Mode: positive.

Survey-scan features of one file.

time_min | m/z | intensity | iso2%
17.23 | 494.450 | 2.0e1 | -
17.23 | 667.681 | 1.6e1 | -
17.23 | 738.547 | 1.0e1 | -
17.23 | 357.259 | 4.8e1 | -
17.23 | 487.349 | 3.3e1 | -
17.23 | 658.632 | 3.3e1 | -
17.23 | 510.496 | 3.2e1 | -
17.23 | 637.646 | 2.9e1 | -
17.23 | 575.534 | 1.9e1 | -
17.24 | 628.559 | 3.4e1 | -
17.24 | 570.456 | 3.1e1 | -
17.24 | 583.581 | 2.3e1 | -
17.24 | 557.458 | 2.3e1 | -
17.24 | 341.262 | 2.1e1 | -
17.24 | 716.704 | 2.0e1 | -
17.24 | 261.128 | 1.8e1 | -
17.24 | 673.639 | 1.5e1 | -
17.24 | 402.300 | 1.2e1 | -
17.25 | 596.609 | 5.1e1 | -
17.25 | 487.364 | 3.9e1 | -
17.25 | 638.649 | 3.9e1 | -
17.25 | 217.108 | 3.4e1 | -
17.25 | 955.597 | 3.4e1 | -
17.25 | 600.537 | 3.3e1 | -
17.25 | 129.989 | 2.6e1 | -
17.25 | 584.611 | 2.4e1 | -
17.25 | 603.552 | 2.1e1 | -
17.25 | 452.406 | 2.0e1 | -
17.25 | 327.252 | 1.9e1 | -
17.25 | 391.285 | 1.9e1 | -
17.25 | 718.707 | 1.8e1 | -
17.25 | 480.445 | 1.7e1 | -
17.25 | 430.302 | 1.2e1 | -
17.25 | 641.576 | 1.1e1 | -
17.26 | 217.104 | 3.2e1 | -
17.26 | 961.567 | 2.6e1 | -
17.26 | 226.953 | 2.3e1 | -
17.26 | 617.568 | 2.2e1 | -
17.27 | 339.345 | 4.2e1 | -
17.27 | 419.311 | 3.6e1 | -
17.27 | 584.466 | 2.3e1 | -
17.27 | 250.176 | 1.5e1 | -
17.28 | 146.982 | 4.6e1 | -
17.28 | 602.558 | 3.6e1 | -
17.28 | 565.537 | 2.9e1 | -
17.28 | 688.672 | 2.6e1 | -
17.28 | 625.631 | 2.3e1 | -
17.28 | 654.613 | 2.2e1 | -
17.28 | 854.444 | 1.2e1 | -
17.29 | 540.548 | 3.9e1 | -
17.29 | 158.965 | 2.1e1 | -
17.29 | 136.022 | 1.1e1 | -
17.30 | 524.512 | 4.6e1 | -
17.30 | 722.499 | 4.1e1 | -
17.30 | 598.522 | 2.5e1 | -
17.30 | 528.547 | 1.8e1 | -
17.30 | 124.087 | 1.3e1 | -
17.31 | 385.289 | 2.9e1 | -
17.31 | 666.675 | 2.7e1 | -
17.31 | 672.625 | 2.7e1 | -
17.32 | 399.306 | 5.5e1 | -
17.32 | 736.533 | 5.4e1 | -
17.32 | 1347.876 | 5.3e1 | -
17.32 | 590.556 | 5.1e1 | -
17.32 | 522.491 | 3.6e1 | -
17.32 | 619.586 | 2.7e1 | -
17.32 | 754.434 | 2.2e1 | -
17.32 | 226.956 | 1.7e1 | -
17.33 | 662.651 | 5.1e1 | -
17.33 | 702.409 | 4.3e1 | -
17.33 | 743.507 | 3.3e1 | -
17.33 | 313.237 | 2.9e1 | -
17.33 | 623.626 | 2.8e1 | -
17.33 | 520.476 | 2.6e1 | -
17.33 | 622.437 | 1.4e1 | -
17.33 | 366.323 | 1.3e1 | -
17.34 | 357.266 | 4.2e1 | -
17.34 | 701.655 | 1.6e1 | -
17.34 | 582.579 | 5.1e1 | -
17.34 | 650.652 | 4.7e1 | -
17.34 | 443.331 | 4.6e1 | -
17.34 | 660.637 | 4.1e1 | -
17.34 | 845.623 | 3.4e1 | -
17.34 | 614.570 | 3.3e1 | -
17.34 | 445.321 | 2.7e1 | -
17.34 | 102.090 | 1.4e1 | -
17.34 | 147.935 | 1.1e1 | -
17.35 | 182.194 | 4.5e1 | -
17.35 | 538.530 | 4.4e1 | -
17.35 | 512.510 | 3.7e1 | -
17.35 | 540.535 | 3.6e1 | -
17.35 | 102.127 | 3.5e1 | -
17.35 | 575.527 | 2.0e1 | -
17.35 | 633.440 | 1.6e1 | -
17.36 | 595.597 | 2.9e1 | -
17.36 | 371.274 | 2.5e1 | -
17.36 | 577.549 | 2.3e1 | -
17.37 | 406.324 | 3.7e1 | -
17.37 | 535.487 | 2.5e1 | -
17.37 | 129.990 | 2.1e1 | -
17.37 | 597.490 | 1.3e1 | -
17.37 | 135.005 | 1.3e1 | -
17.38 | 590.566 | 5.1e1 | -
17.38 | 621.610 | 3.7e1 | -
17.38 | 676.678 | 3.0e1 | -
17.38 | 579.564 | 2.9e1 | -
17.38 | 681.463 | 2.4e1 | -
17.38 | 584.595 | 2.1e1 | -
17.38 | 530.447 | 1.9e1 | -
17.39 | 596.601 | 5.0e1 | -
17.39 | 959.571 | 4.9e1 | -
17.39 | 526.525 | 4.0e1 | -
17.39 | 811.478 | 1.8e1 | -
17.39 | 758.206 | 1.6e1 | -
17.39 | 597.507 | 1.5e1 | -
17.39 | 197.970 | 9.1e0 | -
17.39 | 538.536 | 4.2e1 | -
17.39 | 429.311 | 3.4e1 | -
17.39 | 487.366 | 3.2e1 | -
17.39 | 339.345 | 3.0e1 | -
17.39 | 619.580 | 2.9e1 | -
17.39 | 563.533 | 2.6e1 | -
17.40 | 624.637 | 4.4e1 | -
17.40 | 562.530 | 3.3e1 | -
17.40 | 261.131 | 2.4e1 | -
17.40 | 518.456 | 2.3e1 | -
17.40 | 415.306 | 2.0e1 | -
17.40 | 555.572 | 1.8e1 | -
17.40 | 954.601 | 1.2e1 | -
17.41 | 646.614 | 5.2e1 | -
17.41 | 588.541 | 3.7e1 | -
17.41 | 686.642 | 3.3e1 | -
17.41 | 678.687 | 2.7e1 | -
17.41 | 587.513 | 2.4e1 | -
17.41 | 489.337 | 2.4e1 | -
17.41 | 408.375 | 1.4e1 | -
17.42 | 510.485 | 3.4e1 | -
17.42 | 672.631 | 3.1e1 | -
17.42 | 690.669 | 3.0e1 | -
17.42 | 642.589 | 2.9e1 | -
17.42 | 304.977 | 2.2e1 | -
17.43 | 578.566 | 5.4e1 | -
17.43 | 602.558 | 3.8e1 | -
17.43 | 651.663 | 3.0e1 | -
17.43 | 960.585 | 2.9e1 | -
17.43 | 494.457 | 2.0e1 | -
17.43 | 331.212 | 1.9e1 | -
17.43 | 598.623 | 1.8e1 | -
17.44 | 630.593 | 3.9e1 | -
17.44 | 355.279 | 1.9e1 | -
17.45 | 182.193 | 5.4e1 | -
17.45 | 688.659 | 3.4e1 | -
17.45 | 560.502 | 3.3e1 | -
17.45 | 591.562 | 3.0e1 | -
17.45 | 605.582 | 2.8e1 | -
17.45 | 704.711 | 1.8e1 | -
17.45 | 569.574 | 1.7e1 | -
17.45 | 636.640 | 5.3e1 | -
17.45 | 592.583 | 5.0e1 | -
17.45 | 540.543 | 4.5e1 | -
17.45 | 534.496 | 3.7e1 | -
17.45 | 401.292 | 3.5e1 | -
17.45 | 551.518 | 3.1e1 | -
17.45 | 352.348 | 3.0e1 | -
17.45 | 514.527 | 1.7e1 | -
17.46 | 313.242 | 3.5e1 | -
17.46 | 623.608 | 3.1e1 | -
17.46 | 698.226 | 2.4e1 | -
17.46 | 649.641 | 2.4e1 | -
17.46 | 341.265 | 1.9e1 | -
17.46 | 473.342 | 1.8e1 | -
17.47 | 662.650 | 3.4e1 | -
17.48 | 862.594 | 5.1e1 | -
17.48 | 676.661 | 3.2e1 | -
17.48 | 684.197 | 3.1e1 | -
17.48 | 415.297 | 2.4e1 | -
17.48 | 523.484 | 1.8e1 | -
17.48 | 883.493 | 1.8e1 | -
17.48 | 102.092 | 1.5e1 | -
17.48 | 561.401 | 1.3e1 | -
17.49 | 610.621 | 5.0e1 | -
17.49 | 775.540 | 4.3e1 | -
17.49 | 624.646 | 3.5e1 | -
17.49 | 816.478 | 3.2e1 | -
17.49 | 860.598 | 3.0e1 | -
17.49 | 755.409 | 2.9e1 | -
17.49 | 579.576 | 2.8e1 | -
17.50 | 693.407 | 5.4e1 | -
17.50 | 632.601 | 5.0e1 | -
17.50 | 747.411 | 5.0e1 | -
17.50 | 628.557 | 4.2e1 | -
17.50 | 540.534 | 4.1e1 | -
17.50 | 743.469 | 1.9e1 | -
17.50 | 578.559 | 5.2e1 | -
17.50 | 536.512 | 4.8e1 | -
17.50 | 674.652 | 3.3e1 | -
17.50 | 652.664 | 3.2e1 | -
17.51 | 584.589 | 3.3e1 | -
17.51 | 611.627 | 2.5e1 | -
17.51 | 561.507 | 2.2e1 | -
17.51 | 583.590 | 2.1e1 | -
17.51 | 617.579 | 2.0e1 | -
17.52 | 636.629 | 5.3e1 | -
17.52 | 540.541 | 4.6e1 | -
17.52 | 538.536 | 4.1e1 | -
17.52 | 574.525 | 3.5e1 | -
17.52 | 559.492 | 2.6e1 | -
17.52 | 261.131 | 2.1e1 | -
17.52 | 960.569 | 1.7e1 | -
17.53 | 560.505 | 2.9e1 | -
17.53 | 633.613 | 2.7e1 | -
17.53 | 673.613 | 2.4e1 | -
17.53 | 557.472 | 1.7e1 | -
17.54 | 582.589 | 5.3e1 | -
17.54 | 685.431 | 5.2e1 | -
17.54 | 664.670 | 4.3e1 | -
17.54 | 638.658 | 3.8e1 | -
17.54 | 522.501 | 3.4e1 | -
17.54 | 642.590 | 2.8e1 | -
17.54 | 487.366 | 2.7e1 | -
17.54 | 521.481 | 2.7e1 | -
17.54 | 406.331 | 2.4e1 | -
17.54 | 733.542 | 2.3e1 | -
17.55 | 564.551 | 4.7e1 | -
17.55 | 644.601 | 4.4e1 | -
17.55 | 650.656 | 4.1e1 | -
17.55 | 662.653 | 3.6e1 | -
17.55 | 549.505 | 2.9e1 | -
17.55 | 273.163 | 2.8e1 | -
17.55 | 496.477 | 2.7e1 | -
17.55 | 690.692 | 2.7e1 | -
17.56 | 576.537 | 4.7e1 | -
17.56 | 112.089 | 2.5e1 | -
17.56 | 583.602 | 2.0e1 | -
17.56 | 680.506 | 1.7e1 | -
17.56 | 696.651 | 1.6e1 | -
17.56 | 727.552 | 1.2e1 | -
17.56 | 691.493 | 4.2e1 | -
17.56 | 313.232 | 3.7e1 | -
17.56 | 339.339 | 2.3e1 | -
17.56 | 525.507 | 2.0e1 | -
17.57 | 663.458 | 4.4e1 | -
17.57 | 624.626 | 4.4e1 | -
17.57 | 445.314 | 3.4e1 | -
17.57 | 764.537 | 3.4e1 | -
17.57 | 577.533 | 2.3e1 | -
17.57 | 561.501 | 1.6e1 | -
17.57 | 626.648 | 1.3e1 | -
17.58 | 399.306 | 2.9e1 | -
17.58 | 672.648 | 2.3e1 | -
17.58 | 493.447 | 1.4e1 | -
17.58 | 649.444 | 1.3e1 | -
17.59 | 102.129 | 3.4e1 | -
17.59 | 539.541 | 1.9e1 | -
17.59 | 680.719 | 1.7e1 | -
17.60 | 650.633 | 4.7e1 | -
17.60 | 357.255 | 4.2e1 | -
17.60 | 548.510 | 3.9e1 | -
17.60 | 546.484 | 2.5e1 | -
17.60 | 619.449 | 1.9e1 | -
17.60 | 521.464 | 1.8e1 | -
17.60 | 544.478 | 1.8e1 | -
17.60 | 422.318 | 1.3e1 | -
17.61 | 596.610 | 4.7e1 | -
17.61 | 145.988 | 3.7e1 | -
17.61 | 637.635 | 2.4e1 | -
17.61 | 747.551 | 2.2e1 | -
17.61 | 593.593 | 2.6e1 | -
17.62 | 536.501 | 4.3e1 | -
17.62 | 721.533 | 3.8e1 | -
17.62 | 694.496 | 2.3e1 | -
17.62 | 532.482 | 1.6e1 | -
17.62 | 401.938 | 1.6e1 | -
17.62 | 720.720 | 1.5e1 | -
17.63 | 636.645 | 5.3e1 | -
17.63 | 265.964 | 5.3e1 | -
17.63 | 158.966 | 4.1e1 | -
17.63 | 430.911 | 3.1e1 | -
17.63 | 565.542 | 3.0e1 | -
17.63 | 651.663 | 2.6e1 | -
17.63 | 587.511 | 2.4e1 | -
17.63 | 362.923 | 2.0e1 | -
17.63 | 135.002 | 2.0e1 | -
17.63 | 583.476 | 1.1e1 | -
17.64 | 596.599 | 4.9e1 | -
17.64 | 568.575 | 4.9e1 | -
17.64 | 638.656 | 3.7e1 | -
17.64 | 547.484 | 1.8e1 | -
17.64 | 781.186 | 1.4e1 | -
17.65 | 660.640 | 3.7e1 | -
17.65 | 429.313 | 2.9e1 | -
17.65 | 380.335 | 2.1e1 | -
17.65 | 410.353 | 2.1e1 | -
17.65 | 494.473 | 1.6e1 | -
17.65 | 509.476 | 1.5e1 | -
17.65 | 441.303 | 9.1e0 | -
17.66 | 265.960 | 5.2e1 | -
17.66 | 468.101 | 4.8e1 | -
17.66 | 624.641 | 4.5e1 | -
17.66 | 647.618 | 2.2e1 | -
17.66 | 664.453 | 1.9e1 | -
17.66 | 617.570 | 1.7e1 | -
17.66 | 493.432 | 1.4e1 | -
17.66 | 626.552 | 1.3e1 | -
17.67 | 678.668 | 3.7e1 | -
17.67 | 401.284 | 3.5e1 | -
17.67 | 567.564 | 3.4e1 | -
17.67 | 637.647 | 2.8e1 | -
17.67 | 406.326 | 2.4e1 | -
17.67 | 598.625 | 2.1e1 | -
17.67 | 687.634 | 1.7e1 | -
17.67 | 662.643 | 4.1e1 | -
17.67 | 145.985 | 3.2e1 | -
17.67 | 642.582 | 2.8e1 | -
17.67 | 691.512 | 2.6e1 | -
17.67 | 589.538 | 2.5e1 | -
17.67 | 716.705 | 2.1e1 | -
17.67 | 679.689 | 1.5e1 | -
17.68 | 610.627 | 4.7e1 | -
17.68 | 563.531 | 3.6e1 | -
17.68 | 605.577 | 3.1e1 | -
17.68 | 366.315 | 2.5e1 | -
17.68 | 498.495 | 2.3e1 | -
17.68 | 505.433 | 1.5e1 | -
17.69 | 576.548 | 4.6e1 | -
17.69 | 524.511 | 4.1e1 | -
17.69 | 581.577 | 3.9e1 | -
17.69 | 574.528 | 3.4e1 | -
17.69 | 129.989 | 3.1e1 | -
17.69 | 674.655 | 3.0e1 | -
17.69 | 385.288 | 2.3e1 | -
17.69 | 469.921 | 2.2e1 | -
17.69 | 399.309 | 1.6e1 | -
17.69 | 509.465 | 1.4e1 | -
17.69 | 544.480 | 1.3e1 | -
17.70 | 596.609 | 4.9e1 | -
17.70 | 534.497 | 3.3e1 | -
17.70 | 546.486 | 2.8e1 | -
17.70 | 565.553 | 2.7e1 | -
17.70 | 659.614 | 2.7e1 | -
17.70 | 406.339 | 2.6e1 | -
17.70 | 639.637 | 2.2e1 | -
17.70 | 720.735 | 1.3e1 | -
17.71 | 662.658 | 4.7e1 | -
17.71 | 538.527 | 4.6e1 | -
17.71 | 562.535 | 4.2e1 | -
17.71 | 549.506 | 3.2e1 | -
17.71 | 508.479 | 2.6e1 | -
17.71 | 480.445 | 2.0e1 | -
17.71 | 457.336 | 1.1e1 | -
17.72 | 634.631 | 5.0e1 | -
17.72 | 526.525 | 3.2e1 | -
17.72 | 445.316 | 2.8e1 | -
17.72 | 440.358 | 2.1e1 | -
17.72 | 705.524 | 1.9e1 | -
17.72 | 960.551 | 1.6e1 | -
17.72 | 335.273 | 1.2e1 | -
17.72 | 624.633 | 4.5e1 | -
17.72 | 601.542 | 2.4e1 | -
17.72 | 304.970 | 1.4e1 | -
17.73 | 576.541 | 4.2e1 | -
17.73 | 579.565 | 3.4e1 | -
17.73 | 567.570 | 3.1e1 | -
17.73 | 510.500 | 2.9e1 | -
17.73 | 547.487 | 2.8e1 | -
17.73 | 535.500 | 2.3e1 | -
17.73 | 484.374 | 1.4e1 | -
17.73 | 393.306 | 1.1e1 | -
17.74 | 564.541 | 5.1e1 | -
17.74 | 536.502 | 3.7e1 | -
17.74 | 763.509 | 3.5e1 | -
17.74 | 535.486 | 3.3e1 | -
17.74 | 665.664 | 1.8e1 | -
17.74 | 484.482 | 1.7e1 | -
17.74 | 410.350 | 1.6e1 | -
17.74 | 493.445 | 9.1e0 | -
17.75 | 646.622 | 4.6e1 | -
17.75 | 401.283 | 3.5e1 | -
17.75 | 406.333 | 2.9e1 | -
17.75 | 591.563 | 2.5e1 | -
17.75 | 366.321 | 2.2e1 | -
17.75 | 584.605 | 2.2e1 | -
17.75 | 645.614 | 2.1e1 | -
17.75 | 691.681 | 1.7e1 | -
17.75 | 401.928 | 1.5e1 | -
17.76 | 574.512 | 4.3e1 | -
17.76 | 588.536 | 3.7e1 | -
17.76 | 273.161 | 2.5e1 | -
17.76 | 556.451 | 2.2e1 | -
17.76 | 408.369 | 2.1e1 | -
17.76 | 626.567 | 1.8e1 | -
17.76 | 135.005 | 1.7e1 | -
17.76 | 708.487 | 1.7e1 | -
17.76 | 402.292 | 1.4e1 | -
17.78 | 582.591 | 4.4e1 | -
17.78 | 704.699 | 3.4e1 | -
17.78 | 528.846 | 2.9e1 | -
17.78 | 600.537 | 2.9e1 | -
17.78 | 519.453 | 1.8e1 | -
17.78 | 550.524 | 5.0e1 | -
